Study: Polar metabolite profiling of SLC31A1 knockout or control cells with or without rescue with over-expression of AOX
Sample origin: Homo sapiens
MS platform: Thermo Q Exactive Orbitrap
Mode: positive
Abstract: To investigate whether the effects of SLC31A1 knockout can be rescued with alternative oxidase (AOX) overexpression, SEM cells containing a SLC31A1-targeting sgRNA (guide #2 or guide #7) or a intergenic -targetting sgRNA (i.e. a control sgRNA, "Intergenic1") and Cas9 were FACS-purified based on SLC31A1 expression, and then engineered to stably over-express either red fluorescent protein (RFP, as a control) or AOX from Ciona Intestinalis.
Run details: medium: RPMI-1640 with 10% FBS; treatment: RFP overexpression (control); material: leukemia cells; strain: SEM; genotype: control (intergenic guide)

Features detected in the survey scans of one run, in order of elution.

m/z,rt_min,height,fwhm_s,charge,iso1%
819.784,18.22,9.0e4,7,-,-
186.944,18.22,6.1e4,13,-,-
178.123,18.22,6.1e4,82,-,-
164.930,18.22,5.9e4,16,-,-
652.764,18.25,1.6e5,15,-,-
978.730,18.25,8.0e4,7,-,-
816.782,18.27,1.8e5,12,-,-
900.763,18.27,1.7e5,12,-,-
838.758,18.27,1.6e5,9,-,-
710.816,18.27,1.3e5,12,-,-
798.743,18.27,1.2e5,12,-,-
122.097,18.27,1.1e5,13,-,-
780.707,18.27,7.9e4,12,-,-
758.724,18.27,6.6e4,18,-,-
374.865,18.27,6.0e4,12,-,-
570.783,18.27,5.9e4,7,-,-
160.061,18.27,5.7e4,61,-,-
586.819,18.30,3.3e5,13,-,-
648.818,18.30,3.0e5,12,-,-
546.803,18.30,2.9e5,12,-,-
608.802,18.30,2.7e5,15,-,-
608.776,18.30,2.7e5,12,-,-
692.779,18.30,2.4e5,15,-,-
754.777,18.30,2.3e5,10,-,-
330.876,18.30,2.2e5,15,-,-
714.763,18.30,2.0e5,12,-,-
144.921,18.30,1.9e5,6,-,-
674.741,18.30,1.9e5,12,-,-
436.840,18.30,1.7e5,12,-,-
922.747,18.30,1.3e5,10,-,-
626.835,18.30,1.3e5,13,-,-
984.745,18.30,1.2e5,12,-,-
820.727,18.30,1.0e5,12,-,-
776.760,18.30,8.8e4,10,-,-
433.330,18.30,8.5e4,113,-,-
226.911,18.30,5.5e4,24,-,-
714.736,18.30,5.4e4,6,-,-
966.707,18.30,4.9e4,6,-,-
425.287,18.30,4.2e4,7,-,-
732.800,18.32,2.5e5,12,-,-
